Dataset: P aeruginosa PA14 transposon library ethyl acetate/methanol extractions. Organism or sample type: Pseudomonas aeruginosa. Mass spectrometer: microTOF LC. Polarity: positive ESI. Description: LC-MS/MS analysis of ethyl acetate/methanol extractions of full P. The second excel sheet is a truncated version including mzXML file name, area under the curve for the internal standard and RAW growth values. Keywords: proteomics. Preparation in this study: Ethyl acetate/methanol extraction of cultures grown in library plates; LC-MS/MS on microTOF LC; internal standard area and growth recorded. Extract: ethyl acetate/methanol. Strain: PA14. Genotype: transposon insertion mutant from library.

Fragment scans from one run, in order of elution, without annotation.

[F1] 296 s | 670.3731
381.265 1.00
527.318 0.90
315.103 0.69
171.140 0.64
211.129 0.42
503.258 0.38
153.127 0.33
127.041 0.33
129.054 0.31
382.266 0.25
185.023 0.21
154.134 0.20
171.070 0.19
305.120 0.18
157.044 0.17
203.021 0.16
195.019 0.16
257.108 0.16
335.127 0.16
544.310 0.15
189.074 0.15
562.302 0.15
130.054 0.14
169.055 0.14
275.119 0.14
331.147 0.14
333.130 0.14
415.157 0.14
464.478 0.14
175.062 0.13
287.116 0.13
272.173 0.13
357.192 0.13
358.190 0.13
441.297 0.13
85.029 0.12

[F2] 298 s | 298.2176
298.218 1.00
184.075 0.33
159.068 0.30
172.076 0.28
185.083 0.24
173.081 0.06
186.093 0.05
198.091 0.04
160.072 0.03
168.080 0.03
175.063 0.02
199.101 0.02
296.212 0.02
158.063 0.02
187.095 0.02
130.069 0.01

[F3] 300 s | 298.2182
298.217 1.00
184.075 0.43
159.068 0.31
172.076 0.21
185.083 0.20
186.090 0.07
168.082 0.05
198.092 0.04
160.071 0.04
173.080 0.03

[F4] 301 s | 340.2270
340.226 1.00
198.094 0.38
186.053 0.29
184.074 0.24
188.076 0.24
196.074 0.24
158.059 0.20
159.073 0.18
160.074 0.18
183.063 0.16
175.114 0.15
172.075 0.13
185.081 0.12
295.186 0.11
175.049 0.10
185.168 0.10
187.063 0.10
228.091 0.10
238.124 0.09
298.205 0.09
322.264 0.09
120.056 0.09
133.059 0.08
174.055 0.08
210.084 0.08
242.138 0.08
312.223 0.07
194.094 0.07
221.137 0.07
132.039 0.07
176.075 0.07
199.099 0.07
216.113 0.06
201.851 0.06
224.094 0.06
252.134 0.06

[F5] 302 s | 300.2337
300.232 1.00
298.217 0.29
159.068 0.23
172.076 0.18
184.074 0.13
185.082 0.10
173.084 0.03
186.090 0.03
160.072 0.02
168.079 0.02
198.089 0.01

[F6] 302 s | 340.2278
172.075 1.00
184.077 1.00
198.088 0.75
176.071 0.60
159.066 0.54
238.117 0.45
227.129 0.41
199.096 0.36
224.110 0.34
132.079 0.31
324.237 0.29
225.106 0.28
158.054 0.26
210.087 0.26
296.193 0.24
93.068 0.23
160.077 0.23
188.084 0.23
244.131 0.23
146.052 0.22
183.070 0.22
117.071 0.21
173.085 0.21
214.126 0.21
163.058 0.20
175.066 0.20
295.185 0.20
322.122 0.20
144.025 0.19
228.100 0.18
153.130 0.17
200.092 0.17
250.123 0.17
270.325 0.17
322.225 0.17
272.162 0.16

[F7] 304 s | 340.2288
340.228 1.00
159.069 0.70
196.073 0.63
172.076 0.57
184.073 0.54
162.052 0.40
175.066 0.29
160.074 0.29
183.069 0.25
228.139 0.25
198.087 0.22
252.134 0.22
199.095 0.21
174.061 0.21
212.103 0.21
244.132 0.19
186.081 0.18
202.096 0.18
214.091 0.18
130.069 0.18
324.243 0.17
224.123 0.17
163.053 0.16
199.027 0.16
272.162 0.16
158.054 0.16
200.053 0.16
294.168 0.16
187.116 0.15
188.072 0.15
201.082 0.15
238.119 0.15
240.135 0.14
283.262 0.14
325.225 0.14
308.306 0.13

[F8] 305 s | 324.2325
324.232 1.00
172.074 0.70
159.070 0.32
184.073 0.28
198.090 0.24
173.083 0.14
183.065 0.14
186.090 0.13
190.030 0.11
182.088 0.10
161.085 0.10
185.087 0.09
199.095 0.08
311.796 0.07
168.078 0.07
146.029 0.07
220.133 0.07
256.168 0.06
200.089 0.06
178.036 0.06
199.810 0.05
229.093 0.05
214.141 0.05
296.194 0.05
160.075 0.05
127.991 0.04
170.057 0.04
321.082 0.04
158.059 0.04
179.026 0.04
196.070 0.04
210.082 0.04
217.070 0.04
159.135 0.04
180.032 0.04
197.080 0.04

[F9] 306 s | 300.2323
300.231 1.00
298.216 0.60
159.070 0.23
184.075 0.23
185.084 0.10
172.079 0.10
173.084 0.08
186.092 0.05
160.071 0.03
198.087 0.02

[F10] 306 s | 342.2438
342.239 1.00
159.069 0.49
184.076 0.26
172.076 0.26
340.229 0.24
196.077 0.18
214.123 0.15
200.107 0.12
188.070 0.11
198.090 0.11
240.135 0.11
186.085 0.10
162.060 0.09
238.121 0.09
183.065 0.08
242.148 0.08
144.076 0.07
147.063 0.07
79.055 0.07
229.152 0.07
324.229 0.06
325.237 0.06
195.081 0.06
161.081 0.06
300.091 0.06
121.099 0.06
197.090 0.06
225.117 0.06
130.062 0.05
209.082 0.05
219.170 0.05
199.083 0.05
158.060 0.05
230.118 0.05
239.129 0.05
185.073 0.05

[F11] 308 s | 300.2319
300.232 1.00
298.217 0.61
159.068 0.28
184.076 0.26
172.075 0.24
185.084 0.09
160.075 0.06
168.078 0.06
186.093 0.05
173.079 0.04
175.063 0.03
242.155 0.03

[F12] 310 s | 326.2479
326.248 1.00
324.230 0.45
172.075 0.42
198.092 0.16
173.082 0.16
184.075 0.16
159.068 0.15
199.098 0.09
185.082 0.07
160.073 0.06
186.089 0.04
168.080 0.04
183.070 0.04
200.108 0.03
145.050 0.03
210.094 0.02
212.112 0.02
228.137 0.02
182.093 0.02
158.058 0.02
214.119 0.02

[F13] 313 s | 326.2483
326.247 1.00
172.076 0.51
324.232 0.47
184.076 0.20
198.094 0.20
159.067 0.09
173.078 0.06
190.034 0.05
185.083 0.05
160.073 0.05
146.029 0.05
199.101 0.04
256.169 0.03
186.089 0.03
162.035 0.03
214.123 0.03
161.014 0.02
200.100 0.02
187.099 0.02
196.080 0.02
224.112 0.02
180.078 0.02
225.107 0.02
192.977 0.02
197.090 0.02

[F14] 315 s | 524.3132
211.129 1.00
381.261 0.97
357.186 0.79
153.128 0.31
305.132 0.25
415.237 0.25
171.139 0.21
222.105 0.21
391.162 0.20
287.111 0.19
410.171 0.16
85.029 0.16
173.017 0.15
317.120 0.15
246.108 0.15
385.184 0.15
427.191 0.15
291.115 0.14
245.033 0.14
263.111 0.13
382.267 0.13
203.021 0.12
339.171 0.12
146.993 0.11
356.166 0.11
129.089 0.11
245.104 0.11
169.043 0.11
158.991 0.10
177.009 0.10
330.123 0.10
172.135 0.10
207.083 0.10
209.083 0.10
373.219 0.10
386.223 0.09

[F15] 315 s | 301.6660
175.060 1.00
159.066 0.63
299.225 0.53
214.119 0.40
172.072 0.35
202.081 0.30
146.055 0.25
185.076 0.23
186.050 0.23
209.084 0.21
174.059 0.21
85.966 0.20
160.069 0.20
123.921 0.18
183.092 0.17
184.077 0.17
225.902 0.17
264.132 0.17
258.151 0.17
228.158 0.15
173.081 0.15
69.082 0.14
168.070 0.13
200.080 0.13
210.093 0.13
226.122 0.13
227.101 0.13
287.116 0.13

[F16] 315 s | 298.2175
298.216 1.00
172.073 0.44
185.081 0.36
184.076 0.35
159.067 0.21
186.049 0.13
168.078 0.12
160.077 0.11
173.081 0.11
158.974 0.10
211.102 0.10
226.132 0.10
198.105 0.09
212.112 0.09
146.063 0.08
204.058 0.08
235.867 0.08
188.067 0.08
294.354 0.08

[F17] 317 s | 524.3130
381.260 1.00
153.129 0.99
211.128 0.68
357.188 0.50
171.140 0.25
245.106 0.22
409.170 0.20
203.018 0.17
305.123 0.16
263.116 0.15
263.039 0.14
331.138 0.13
415.231 0.13
189.145 0.11
433.254 0.11
143.000 0.11
147.063 0.10
85.032 0.10
169.043 0.10
281.129 0.10
358.196 0.09
172.144 0.09
287.113 0.09
324.135 0.09
187.056 0.09
397.223 0.09
135.117 0.08
183.092 0.08
177.006 0.08
191.021 0.07
242.155 0.07
214.207 0.07
219.047 0.07
221.109 0.07
271.172 0.07
282.137 0.07

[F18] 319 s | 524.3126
381.261 1.00
211.130 0.91
357.191 0.63
171.139 0.24
153.126 0.22
85.028 0.16
166.998 0.15
329.127 0.15
263.044 0.14
472.342 0.13
183.000 0.13
245.108 0.12
330.136 0.12
245.040 0.11
302.105 0.11
290.149 0.10
191.026 0.09
305.129 0.09
186.011 0.09
347.155 0.09
415.218 0.09
169.050 0.08
185.099 0.08
324.152 0.08
135.115 0.08
397.226 0.08
281.154 0.07
457.254 0.07
136.121 0.07
206.094 0.07
175.067 0.07
349.153 0.07
409.168 0.07
129.058 0.07
287.117 0.07
374.235 0.07

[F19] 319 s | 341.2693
159.074 1.00
198.098 0.86
324.233 0.66
188.075 0.53
173.078 0.47
186.995 0.46
212.104 0.46
160.070 0.44
327.904 0.41
269.143 0.40
305.059 0.40
176.072 0.39
199.095 0.39
312.124 0.37
216.106 0.36
243.069 0.36
192.137 0.34
282.159 0.34
297.195 0.34
213.108 0.33
162.060 0.31
172.076 0.30
245.110 0.27
186.095 0.24
244.130 0.19

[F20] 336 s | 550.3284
407.279 1.00
357.187 0.73
211.131 0.49
169.050 0.25
187.053 0.22
298.349 0.16
153.131 0.16
357.299 0.16
161.128 0.15
181.166 0.14
93.068 0.13
122.041 0.13
291.127 0.13
263.060 0.12
81.068 0.12
237.142 0.12
335.132 0.12
135.119 0.11
137.134 0.11
239.139 0.11
305.126 0.11
147.063 0.11
245.030 0.11
409.199 0.10
299.110 0.10
373.158 0.10
110.974 0.10
177.012 0.10
209.125 0.10
219.019 0.10
255.130 0.10
289.134 0.10
451.222 0.10
154.134 0.09
303.669 0.09
313.122 0.09

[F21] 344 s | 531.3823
153.129 1.00
163.150 0.75
171.139 0.44
181.160 0.38
135.120 0.32
531.385 0.24
199.169 0.15
107.081 0.11
276.163 0.11
97.064 0.08
154.118 0.08
243.158 0.07
111.122 0.07
123.121 0.07
69.072 0.07
256.149 0.06
85.026 0.06
184.077 0.06
161.120 0.06
81.074 0.06
495.320 0.06
228.101 0.05
245.200 0.05
71.051 0.05
95.084 0.05
133.096 0.05
211.149 0.05
140.106 0.05
172.077 0.05
189.149 0.05
197.161 0.05
212.131 0.05
101.061 0.05
182.158 0.05
257.937 0.05
83.083 0.04

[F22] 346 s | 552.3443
211.129 1.00
357.193 0.80
409.289 0.74
385.221 0.43
181.160 0.35
187.060 0.32
323.132 0.23
299.129 0.22
239.168 0.21
335.135 0.21
281.108 0.20
381.280 0.20
216.105 0.19
340.324 0.18
191.025 0.17
339.114 0.17
445.230 0.17
105.066 0.17
260.168 0.16
111.048 0.16
245.030 0.16
322.170 0.16
199.168 0.15
313.088 0.15
268.182 0.14
305.126 0.14
287.690 0.14
169.064 0.13
308.318 0.13
402.195 0.13
425.251 0.13
427.179 0.13
153.123 0.13
163.149 0.13
182.162 0.13
286.178 0.13

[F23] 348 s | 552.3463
409.291 1.00
357.189 0.90
153.129 0.42
385.214 0.36
211.127 0.28
239.163 0.24
169.049 0.19
187.055 0.18
383.227 0.18
181.164 0.13
273.143 0.12
199.169 0.11
245.033 0.10
305.118 0.10
283.156 0.10
302.193 0.10
411.210 0.10
425.267 0.10
105.072 0.09
407.298 0.09
103.037 0.09
110.974 0.09
268.161 0.09
85.032 0.09
325.128 0.09
438.219 0.09
111.122 0.08
315.149 0.08
461.291 0.08
179.138 0.08
331.142 0.07
139.142 0.07
319.145 0.07
101.067 0.07
179.019 0.07
203.025 0.07

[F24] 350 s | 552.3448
409.293 1.00
357.186 0.99
211.131 0.97
239.166 0.61
181.157 0.60
385.216 0.36
153.134 0.35
273.148 0.27
199.168 0.26
185.012 0.24
163.146 0.23
318.120 0.23
85.029 0.22
135.115 0.21
263.039 0.18
169.045 0.16
263.124 0.16
383.164 0.16
297.139 0.15
535.321 0.15
274.143 0.15
71.051 0.14
311.156 0.14
451.289 0.14
313.144 0.14
495.334 0.14
116.989 0.13
331.155 0.13
453.254 0.13
111.115 0.13
287.188 0.13
443.254 0.13
470.058 0.13
229.152 0.12
187.068 0.12
227.111 0.11

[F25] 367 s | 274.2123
274.213 1.00
258.188 0.49
272.205 0.17
175.061 0.14
130.062 0.13
189.083 0.11
161.047 0.09
187.064 0.09
186.054 0.09
198.093 0.08
244.173 0.08
247.140 0.08
232.172 0.07
245.170 0.07
216.105 0.07
259.188 0.07
260.215 0.07
188.068 0.06
224.955 0.06

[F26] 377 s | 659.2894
659.289 1.00
213.116 0.08
620.459 0.08
177.113 0.07
542.409 0.07
242.155 0.06
583.293 0.06
199.108 0.06
337.034 0.06
228.111 0.06
391.167 0.06
184.068 0.05
496.862 0.05

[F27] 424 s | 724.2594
683.231 1.00
685.228 0.46
684.234 0.42
667.193 0.16
686.230 0.11
226.945 0.06
669.195 0.06
433.114 0.05
399.077 0.05
415.108 0.05
668.198 0.05

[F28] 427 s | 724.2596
683.236 1.00
685.233 0.54
684.239 0.34
667.198 0.15
686.233 0.13
668.194 0.09
241.195 0.08
413.266 0.08
669.198 0.08
627.172 0.07
359.043 0.07
721.354 0.07
156.079 0.06
335.024 0.05
279.109 0.05
367.060 0.05
415.116 0.05
479.154 0.05
722.498 0.05
296.316 0.05
315.048 0.05
416.132 0.05
558.259 0.05
580.310 0.05
260.160 0.05
335.309 0.05
223.018 0.04
226.948 0.04
333.188 0.04
381.092 0.04
611.159 0.04
400.080 0.04
495.069 0.04
643.259 0.04

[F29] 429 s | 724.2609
683.234 1.00
685.231 0.39
684.235 0.38
667.200 0.14
686.229 0.11
415.108 0.10
399.074 0.07
359.050 0.07
403.110 0.05
279.115 0.05
333.026 0.05
417.110 0.04
361.061 0.04
331.062 0.04

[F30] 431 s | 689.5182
689.517 1.00
549.484 0.29
260.166 0.17
286.185 0.13
288.209 0.11
687.249 0.10
687.475 0.09
644.299 0.09
551.499 0.08
267.108 0.08
226.190 0.08
314.211 0.07
353.082 0.07
435.174 0.07
686.440 0.07
261.172 0.07
307.133 0.07
550.495 0.07
121.099 0.06
164.013 0.06
266.164 0.06
351.193 0.06
685.433 0.06
417.356 0.06
665.352 0.06
95.084 0.06
213.117 0.06
285.230 0.06
280.273 0.05
287.052 0.05
316.186 0.05
439.239 0.05
237.103 0.05
592.397 0.05
645.287 0.04

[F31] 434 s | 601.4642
601.469 1.00
598.400 0.08
260.169 0.05
288.176 0.04
162.052 0.04
261.244 0.04
365.259 0.04
84.079 0.04
296.184 0.03
598.914 0.03
599.391 0.03
244.183 0.03
349.164 0.03
535.381 0.03
341.195 0.03
355.133 0.03
375.254 0.03
287.182 0.02
443.242 0.02
553.346 0.02
298.195 0.02
330.228 0.02
505.358 0.02
555.357 0.02

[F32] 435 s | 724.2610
683.229 1.00
684.233 0.29
685.232 0.25
667.200 0.15
385.247 0.11
685.437 0.10
415.104 0.09
686.231 0.08
433.115 0.07
286.182 0.07
333.032 0.07
349.058 0.07
273.116 0.06
670.203 0.06
401.082 0.05
288.186 0.05
315.205 0.04
359.042 0.04
241.197 0.04
381.057 0.04

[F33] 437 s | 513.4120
513.409 1.00
511.900 0.05
172.115 0.05
149.126 0.04
511.382 0.03
278.115 0.03
248.132 0.03
287.180 0.03
330.204 0.03
356.081 0.03
258.151 0.03
477.354 0.03
218.151 0.02
471.329 0.02
342.265 0.02
260.145 0.02

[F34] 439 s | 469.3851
469.386 1.00
172.116 0.17
286.029 0.13
116.049 0.11
467.364 0.06
247.239 0.05
173.123 0.04
376.328 0.04

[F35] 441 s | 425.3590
423.324 1.00
425.358 0.52
407.293 0.15
391.268 0.08
193.136 0.07
371.362 0.07
392.272 0.06
378.260 0.05
393.270 0.05
156.103 0.05

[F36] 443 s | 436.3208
436.318 1.00
380.253 0.16
321.153 0.10
197.018 0.07
351.204 0.05
433.354 0.05
382.251 0.05
420.300 0.05
308.195 0.04
352.209 0.04
393.335 0.04
421.301 0.04

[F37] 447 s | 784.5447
122.097 1.00
123.098 0.19
124.087 0.14
551.316 0.06

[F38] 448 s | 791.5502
129.104 1.00
130.160 0.80
131.166 0.15
124.088 0.11
130.106 0.10
685.445 0.08
327.235 0.07
359.254 0.07
496.270 0.07
495.255 0.07
125.095 0.06
664.473 0.06
665.483 0.05

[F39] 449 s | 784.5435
122.098 1.00
124.088 0.22
123.094 0.18
551.327 0.08
607.395 0.08
439.208 0.06
495.271 0.04

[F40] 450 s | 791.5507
129.104 1.00
130.161 0.34
131.169 0.10
130.106 0.10
685.424 0.08
124.085 0.06
464.233 0.05
495.298 0.05
331.168 0.05
440.269 0.05
664.466 0.05
497.268 0.04
